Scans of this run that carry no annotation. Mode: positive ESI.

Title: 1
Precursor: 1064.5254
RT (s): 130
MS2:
mz:397.2009 ab:7; mz:531.2722 ab:100
mz:532.3364 ab:6; mz:533.3385 ab:7
mz:548.2993 ab:19; mz:576.3287 ab:62
mz:1036.5056 ab:18; mz:1064.5348 ab:5
$$$$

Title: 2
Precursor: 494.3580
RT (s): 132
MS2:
mz:184.0741 ab:7; mz:292.3008 ab:11
mz:310.3123 ab:8; mz:399.3091 ab:5
mz:434.1526 ab:14; mz:443.3330 ab:100
mz:446.3016 ab:4; mz:464.3134 ab:35
mz:464.3768 ab:6; mz:477.3807 ab:8
mz:494.3581 ab:96
$$$$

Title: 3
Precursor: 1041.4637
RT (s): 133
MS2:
mz:399.3063 ab:76; mz:510.3518 ab:7
mz:546.3503 ab:5; mz:553.2538 ab:100
mz:887.5275 ab:8; mz:1041.4608 ab:45
$$$$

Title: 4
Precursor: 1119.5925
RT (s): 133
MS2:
mz:546.3504 ab:5; mz:553.2546 ab:43
mz:589.3247 ab:100; mz:1041.4580 ab:20
mz:1119.5958 ab:5
$$$$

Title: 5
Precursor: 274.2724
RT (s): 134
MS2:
mz:222.8061 ab:9; mz:222.9104 ab:12
mz:227.1853 ab:21; mz:257.1757 ab:6
mz:257.2533 ab:3; mz:257.2628 ab:10
mz:274.2729 ab:100
$$$$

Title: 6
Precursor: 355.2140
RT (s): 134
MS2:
mz:245.2222 ab:4; mz:295.1916 ab:22
mz:301.2099 ab:55; mz:313.2039 ab:99
mz:331.2143 ab:100; mz:349.2220 ab:5
mz:355.2087 ab:6
$$$$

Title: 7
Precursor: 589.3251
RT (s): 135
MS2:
mz:59.0625 ab:17; mz:119.0837 ab:1
mz:263.1276 ab:2; mz:397.2047 ab:2
mz:411.1788 ab:1; mz:531.2718 ab:13
mz:576.3289 ab:15; mz:589.3268 ab:100
$$$$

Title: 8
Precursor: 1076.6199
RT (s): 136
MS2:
mz:503.3025 ab:17; mz:546.3522 ab:67
mz:672.5229 ab:17; mz:716.5495 ab:100
mz:1076.6129 ab:29
$$$$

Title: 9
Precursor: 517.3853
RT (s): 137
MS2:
mz:133.0643 ab:2; mz:237.1449 ab:19
mz:239.1616 ab:8; mz:301.2146 ab:3
mz:303.2289 ab:5; mz:321.2393 ab:4
mz:331.2133 ab:4; mz:350.1904 ab:3
mz:383.2005 ab:17; mz:383.3277 ab:10
mz:405.1196 ab:5; mz:413.1955 ab:4
mz:413.2649 ab:43; mz:413.3483 ab:2
mz:461.1837 ab:10; mz:517.3836 ab:100
$$$$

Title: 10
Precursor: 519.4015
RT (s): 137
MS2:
mz:237.1453 ab:13; mz:239.1605 ab:14
mz:303.2286 ab:8; mz:321.2396 ab:6
mz:383.3319 ab:5; mz:413.2635 ab:15
mz:459.2052 ab:5; mz:460.2541 ab:5
mz:501.3934 ab:4; mz:517.3370 ab:7
mz:517.3812 ab:100; mz:519.3978 ab:75
$$$$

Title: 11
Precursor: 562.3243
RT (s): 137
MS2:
mz:146.9812 ab:7; mz:341.3036 ab:22
mz:487.2782 ab:63; mz:503.2511 ab:13
mz:546.3506 ab:100; mz:562.3242 ab:82
$$$$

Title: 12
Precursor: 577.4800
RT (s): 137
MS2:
mz:119.0838 ab:13; mz:120.0875 ab:5
mz:263.1253 ab:5; mz:341.3034 ab:6
mz:391.3575 ab:4; mz:398.1980 ab:4
mz:487.2754 ab:26; mz:503.2509 ab:23
mz:532.2752 ab:24; mz:546.3488 ab:41
mz:559.4679 ab:17; mz:562.3223 ab:100
mz:577.4805 ab:53
$$$$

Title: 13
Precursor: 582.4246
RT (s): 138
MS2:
mz:184.0721 ab:32; mz:487.2827 ab:5
mz:506.3600 ab:4; mz:524.3693 ab:100
mz:532.2792 ab:10; mz:546.3496 ab:5
mz:559.4725 ab:7; mz:562.3218 ab:18
mz:577.3337 ab:13; mz:577.4777 ab:21
mz:582.4325 ab:12
$$$$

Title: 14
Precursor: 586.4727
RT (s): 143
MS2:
mz:133.0856 ab:10; mz:177.1117 ab:5
mz:327.2008 ab:33; mz:371.2267 ab:5
mz:372.2318 ab:13; mz:373.2327 ab:13
mz:523.4218 ab:7; mz:540.4449 ab:81
mz:551.4572 ab:5; mz:569.4688 ab:7
mz:586.4779 ab:100
$$$$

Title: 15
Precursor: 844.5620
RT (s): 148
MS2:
mz:341.3038 ab:7; mz:487.2793 ab:61
mz:546.3519 ab:25; mz:562.3195 ab:3
mz:844.5732 ab:100
$$$$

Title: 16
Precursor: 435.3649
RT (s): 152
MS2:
mz:239.1470 ab:7; mz:413.2669 ab:100
mz:413.3222 ab:79; mz:417.3379 ab:4
mz:435.3695 ab:6
$$$$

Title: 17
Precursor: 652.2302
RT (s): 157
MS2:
mz:119.0860 ab:5; mz:263.1262 ab:9
mz:397.1998 ab:8; mz:411.1776 ab:6
mz:531.2709 ab:100; mz:576.3293 ab:29
mz:576.4639 ab:7; mz:635.2856 ab:11
$$$$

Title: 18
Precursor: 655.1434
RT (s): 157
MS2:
mz:525.1796 ab:8; mz:526.1823 ab:13
mz:581.2409 ab:24; mz:582.2431 ab:44
mz:637.3028 ab:37; mz:638.3047 ab:100
mz:639.9550 ab:5
$$$$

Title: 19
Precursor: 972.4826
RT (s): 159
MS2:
mz:581.2404 ab:16; mz:637.3009 ab:100
mz:638.3086 ab:28; mz:654.3282 ab:37
mz:655.3332 ab:8; mz:972.4792 ab:25
$$$$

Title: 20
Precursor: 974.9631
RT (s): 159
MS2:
mz:581.2383 ab:17; mz:637.3021 ab:100
mz:638.3058 ab:24; mz:639.3079 ab:7
mz:654.3289 ab:14; mz:655.3315 ab:4
mz:659.2841 ab:47; mz:660.2871 ab:7
mz:974.9573 ab:24
$$$$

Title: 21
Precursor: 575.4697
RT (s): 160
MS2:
mz:119.0859 ab:6; mz:263.1276 ab:12
mz:397.1984 ab:11; mz:411.1827 ab:6
mz:531.2729 ab:100; mz:557.4529 ab:10
mz:575.4659 ab:28
$$$$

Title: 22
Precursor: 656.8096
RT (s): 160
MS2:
mz:526.1819 ab:4; mz:527.1849 ab:9
mz:581.2403 ab:15; mz:582.2435 ab:11
mz:583.2474 ab:41; mz:584.2499 ab:13
mz:637.3040 ab:42; mz:638.3065 ab:10
mz:639.3107 ab:100; mz:640.3131 ab:42
mz:654.3289 ab:6
$$$$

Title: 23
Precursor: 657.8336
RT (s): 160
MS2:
mz:337.0226 ab:5; mz:338.0281 ab:4
mz:393.0874 ab:4; mz:394.0887 ab:5
mz:525.1792 ab:8; mz:526.1834 ab:9
mz:527.1853 ab:16; mz:528.1856 ab:9
mz:581.2403 ab:28; mz:582.2437 ab:24
mz:583.2472 ab:44; mz:584.2489 ab:47
mz:585.2509 ab:11; mz:637.3027 ab:47
mz:638.3049 ab:50; mz:639.3101 ab:54
mz:640.3110 ab:100; mz:641.3137 ab:43
mz:654.3316 ab:4; mz:655.3324 ab:6
$$$$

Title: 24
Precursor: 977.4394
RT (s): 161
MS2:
mz:637.3035 ab:7; mz:656.8090 ab:7
mz:659.2846 ab:100; mz:660.2859 ab:20
mz:738.4187 ab:12; mz:977.4351 ab:22
$$$$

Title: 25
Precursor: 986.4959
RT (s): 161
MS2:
mz:581.2394 ab:8; mz:637.3028 ab:86
mz:638.3055 ab:13; mz:654.3289 ab:22
mz:656.8077 ab:5; mz:659.2845 ab:21
mz:660.2858 ab:5; mz:682.3607 ab:100
mz:683.3629 ab:17; mz:977.4358 ab:26
mz:977.9360 ab:16; mz:986.4966 ab:7
$$$$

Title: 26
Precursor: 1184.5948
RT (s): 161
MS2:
mz:531.2733 ab:100; mz:548.2985 ab:8
mz:637.3034 ab:14; mz:654.3287 ab:5
mz:1184.5959 ab:47
$$$$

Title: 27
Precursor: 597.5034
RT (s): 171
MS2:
mz:59.0617 ab:7; mz:281.2468 ab:6
mz:299.2560 ab:7; mz:317.2705 ab:7
mz:455.1394 ab:5; mz:531.2723 ab:7
mz:537.2879 ab:5; mz:544.4788 ab:7
mz:562.4906 ab:21; mz:579.4966 ab:12
mz:589.3270 ab:100
$$$$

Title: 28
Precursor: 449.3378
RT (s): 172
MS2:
mz:59.0622 ab:100; mz:431.3518 ab:6
mz:449.3438 ab:50
$$$$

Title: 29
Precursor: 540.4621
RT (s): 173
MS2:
mz:159.0796 ab:5; mz:184.0721 ab:7
mz:487.4144 ab:4; mz:505.4249 ab:12
mz:510.3897 ab:100; mz:523.4324 ab:5
$$$$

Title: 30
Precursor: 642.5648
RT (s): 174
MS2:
mz:281.2476 ab:5; mz:299.2568 ab:8
mz:317.2672 ab:5; mz:339.2502 ab:11
mz:619.4895 ab:100; mz:642.5619 ab:26
$$$$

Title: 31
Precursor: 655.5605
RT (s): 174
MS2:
mz:59.0624 ab:11; mz:299.2580 ab:4
mz:526.1838 ab:7; mz:581.2391 ab:5
mz:582.2446 ab:28; mz:619.4874 ab:12
mz:638.3070 ab:100; mz:642.4847 ab:5
mz:642.5163 ab:10; mz:642.5629 ab:22
mz:655.5611 ab:59
$$$$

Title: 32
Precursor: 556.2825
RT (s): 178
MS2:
mz:159.0797 ab:20; mz:175.0150 ab:6
mz:223.0620 ab:10; mz:225.0589 ab:8
mz:231.0768 ab:5; mz:285.0100 ab:6
mz:287.0080 ab:6; mz:299.0635 ab:7
mz:301.0578 ab:9; mz:355.0693 ab:12
mz:356.0706 ab:8; mz:357.0662 ab:30
mz:371.0995 ab:19; mz:372.1017 ab:11
mz:373.0989 ab:57; mz:483.1931 ab:11
mz:539.1442 ab:7; mz:539.2534 ab:100
mz:539.3884 ab:5
$$$$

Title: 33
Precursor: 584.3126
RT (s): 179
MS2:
mz:159.0798 ab:22; mz:175.0141 ab:4
mz:299.0583 ab:6; mz:301.0583 ab:7
mz:355.0732 ab:6; mz:357.0686 ab:15
mz:371.1000 ab:8; mz:373.1001 ab:22
mz:483.1902 ab:15; mz:539.2534 ab:100
mz:556.1697 ab:6; mz:556.2737 ab:10
mz:556.4484 ab:7; mz:584.3118 ab:57
$$$$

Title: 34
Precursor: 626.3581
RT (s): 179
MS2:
mz:88.1126 ab:19; mz:167.0690 ab:7
mz:281.2398 ab:2; mz:282.2491 ab:2
mz:433.3659 ab:33; mz:527.4760 ab:6
mz:539.2643 ab:7; mz:545.4916 ab:16
mz:562.4856 ab:3; mz:563.4808 ab:2
mz:573.4559 ab:2; mz:573.4778 ab:2
mz:580.5023 ab:4; mz:581.4568 ab:6
mz:584.1953 ab:2; mz:584.2980 ab:6
mz:591.4624 ab:3; mz:598.1952 ab:2
mz:598.2682 ab:2; mz:598.3116 ab:17
mz:598.3963 ab:7; mz:598.4450 ab:42
mz:598.4817 ab:15; mz:598.5118 ab:6
mz:609.3968 ab:23; mz:609.4783 ab:2
mz:626.3578 ab:100
$$$$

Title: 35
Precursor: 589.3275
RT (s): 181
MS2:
mz:59.0628 ab:67; mz:223.0623 ab:14
mz:225.0417 ab:9; mz:285.0080 ab:18
mz:297.0849 ab:3; mz:299.0610 ab:19
mz:355.0692 ab:36; mz:359.0267 ab:3
mz:371.1010 ab:48; mz:373.0806 ab:5
mz:519.1251 ab:3; mz:554.1710 ab:6
mz:554.2578 ab:52; mz:554.4569 ab:5
mz:589.3260 ab:100
$$$$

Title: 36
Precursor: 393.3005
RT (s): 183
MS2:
mz:57.0697 ab:6; mz:71.0873 ab:7
mz:113.1359 ab:4; mz:149.0228 ab:100
mz:150.0259 ab:80; mz:151.0276 ab:60
mz:167.0341 ab:18; mz:168.0392 ab:20
mz:169.0389 ab:20; mz:192.0762 ab:5
mz:280.1585 ab:4; mz:281.1697 ab:7
mz:284.2918 ab:62; mz:285.0098 ab:21
mz:303.0214 ab:4; mz:348.3244 ab:8
mz:355.0636 ab:6
$$$$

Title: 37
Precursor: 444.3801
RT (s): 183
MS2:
mz:59.0625 ab:100; mz:311.2937 ab:7
mz:393.2931 ab:10; mz:409.3679 ab:4
mz:429.2369 ab:34; mz:429.2961 ab:4
mz:429.3754 ab:8; mz:444.3799 ab:83
$$$$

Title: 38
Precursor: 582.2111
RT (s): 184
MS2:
mz:419.1817 ab:6; mz:531.2646 ab:9
mz:534.4562 ab:5; mz:553.2542 ab:100
mz:569.2282 ab:44; mz:569.2679 ab:5
mz:582.2045 ab:17
$$$$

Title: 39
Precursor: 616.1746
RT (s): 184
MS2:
mz:223.0596 ab:3; mz:281.2441 ab:8
mz:283.2558 ab:7; mz:299.2572 ab:11
mz:300.2694 ab:5; mz:317.2674 ab:7
mz:318.2757 ab:9; mz:371.0962 ab:7
mz:531.2673 ab:15; mz:534.4636 ab:6
mz:553.2529 ab:68; mz:557.1631 ab:11
mz:569.2268 ab:46; mz:569.4041 ab:3
mz:581.5145 ab:7; mz:582.2019 ab:33
mz:582.3163 ab:4; mz:582.4161 ab:4
mz:582.4914 ab:7; mz:599.1105 ab:4
mz:599.5320 ab:6; mz:616.1750 ab:100
$$$$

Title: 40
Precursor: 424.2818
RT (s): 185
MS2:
mz:121.0282 ab:4; mz:149.0225 ab:100
mz:167.0327 ab:14; mz:236.1608 ab:12
mz:239.1476 ab:5; mz:250.1767 ab:14
mz:252.1406 ab:6; mz:266.1729 ab:12
mz:279.1580 ab:17; mz:323.2253 ab:5
mz:341.2353 ab:42; mz:341.2599 ab:7
mz:359.2458 ab:38; mz:362.3029 ab:8
mz:382.2587 ab:5; mz:383.2502 ab:9
mz:391.2826 ab:70; mz:391.3448 ab:5
mz:401.2568 ab:5; mz:407.3394 ab:11
mz:408.3084 ab:18; mz:422.2711 ab:5
mz:424.2822 ab:40
$$$$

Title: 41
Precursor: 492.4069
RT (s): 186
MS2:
mz:102.1273 ab:49; mz:121.0980 ab:4
mz:149.0220 ab:5; mz:251.0473 ab:17
mz:269.1506 ab:4; mz:307.1089 ab:42
mz:320.3384 ab:5; mz:325.2195 ab:6
mz:363.1709 ab:67; mz:419.2315 ab:55
mz:429.1042 ab:5; mz:439.3511 ab:8
mz:461.2896 ab:7; mz:461.4064 ab:5
mz:473.3608 ab:5; mz:473.3869 ab:6
mz:475.1788 ab:5; mz:475.2968 ab:100
mz:475.3364 ab:6; mz:478.2064 ab:9
mz:478.2851 ab:5; mz:478.3388 ab:8
mz:478.3612 ab:6; mz:478.3900 ab:65
$$$$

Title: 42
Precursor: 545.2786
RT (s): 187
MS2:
mz:183.0404 ab:18; mz:184.0716 ab:11
mz:229.0023 ab:31; mz:247.1680 ab:16
mz:265.1774 ab:7; mz:273.1888 ab:5
mz:295.2210 ab:24; mz:295.2346 ab:8
mz:321.2401 ab:43; mz:361.1031 ab:5
mz:379.1026 ab:15; mz:424.2753 ab:6
mz:435.1699 ab:100; mz:475.2998 ab:13
mz:487.2328 ab:5; mz:492.3478 ab:8
mz:493.4121 ab:39; mz:510.2740 ab:8
mz:510.3573 ab:47; mz:510.3869 ab:48
mz:510.4350 ab:37; mz:527.4139 ab:16
mz:545.2767 ab:55
$$$$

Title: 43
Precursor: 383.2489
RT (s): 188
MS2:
mz:323.2239 ab:17; mz:341.2349 ab:100
mz:359.2482 ab:64; mz:367.2820 ab:70
mz:381.2972 ab:22
$$$$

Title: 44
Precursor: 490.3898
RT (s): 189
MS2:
mz:100.1122 ab:13; mz:151.0952 ab:7
mz:239.1499 ab:8; mz:341.2347 ab:20
mz:342.2411 ab:41; mz:355.2455 ab:17
mz:359.2445 ab:20; mz:360.2545 ab:14
mz:367.2802 ab:32; mz:383.2543 ab:19
mz:389.2721 ab:13; mz:406.2336 ab:9
mz:406.3227 ab:8; mz:407.2641 ab:8
mz:424.2531 ab:10; mz:431.3628 ab:12
mz:443.3534 ab:6; mz:449.1179 ab:8
mz:449.2741 ab:18; mz:449.2957 ab:10
mz:449.3397 ab:21; mz:449.3796 ab:100
mz:455.3819 ab:8; mz:466.2987 ab:23
mz:466.3326 ab:25; mz:466.3842 ab:37
mz:466.4088 ab:53; mz:490.3926 ab:38
$$$$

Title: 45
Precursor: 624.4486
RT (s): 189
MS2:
mz:165.0900 ab:43; mz:431.3872 ab:100
mz:607.4170 ab:14; mz:624.4417 ab:58
$$$$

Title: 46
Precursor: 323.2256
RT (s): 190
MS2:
mz:56.9662 ab:46; mz:56.9740 ab:17
mz:71.9517 ab:28; mz:84.0834 ab:10
mz:127.0875 ab:25; mz:159.0311 ab:14
mz:222.8044 ab:66; mz:222.9087 ab:50
mz:227.1850 ab:100; mz:243.1244 ab:34
mz:271.1551 ab:36; mz:281.1709 ab:56
$$$$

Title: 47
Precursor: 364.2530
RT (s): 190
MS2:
mz:253.2532 ab:15; mz:271.2644 ab:7
mz:327.2890 ab:100; mz:329.2962 ab:17
mz:341.2335 ab:7; mz:345.2992 ab:35
mz:347.3076 ab:10; mz:351.3068 ab:8
mz:359.2462 ab:6
$$$$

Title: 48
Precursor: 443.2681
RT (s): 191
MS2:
mz:309.2129 ab:8; mz:311.2936 ab:100
mz:323.2255 ab:19; mz:327.2193 ab:32
mz:327.2888 ab:5; mz:341.2349 ab:91
mz:345.2309 ab:26; mz:355.2503 ab:5
mz:359.2475 ab:49; mz:377.2586 ab:4
mz:383.2463 ab:32; mz:400.3770 ab:77
mz:401.2561 ab:12; mz:443.2680 ab:62
$$$$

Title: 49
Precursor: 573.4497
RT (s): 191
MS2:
mz:295.2242 ab:4; mz:311.2945 ab:11
mz:323.2224 ab:3; mz:327.2195 ab:21
mz:341.2337 ab:43; mz:345.2300 ab:18
mz:355.2542 ab:2; mz:359.2455 ab:24
mz:363.2527 ab:2; mz:373.2632 ab:2
mz:383.2456 ab:5; mz:400.3767 ab:11
mz:401.2539 ab:3; mz:401.2870 ab:6
mz:443.1936 ab:4; mz:443.2662 ab:15
mz:443.3298 ab:9; mz:473.3677 ab:3
mz:555.4298 ab:3; mz:573.4454 ab:100
$$$$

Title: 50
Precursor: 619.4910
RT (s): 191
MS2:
mz:219.1730 ab:4; mz:220.1773 ab:3
mz:221.1803 ab:1; mz:339.2494 ab:9
mz:597.4001 ab:1; mz:599.4142 ab:4
mz:599.4617 ab:23; mz:619.4895 ab:100
$$$$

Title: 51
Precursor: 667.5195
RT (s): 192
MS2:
mz:327.2209 ab:7; mz:339.2501 ab:13
mz:341.2362 ab:11; mz:345.2307 ab:7
mz:359.2464 ab:6; mz:599.4587 ab:8
mz:607.4951 ab:15; mz:619.3340 ab:15
mz:619.4890 ab:100; mz:667.5167 ab:63
$$$$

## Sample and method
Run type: pooled QC
Title: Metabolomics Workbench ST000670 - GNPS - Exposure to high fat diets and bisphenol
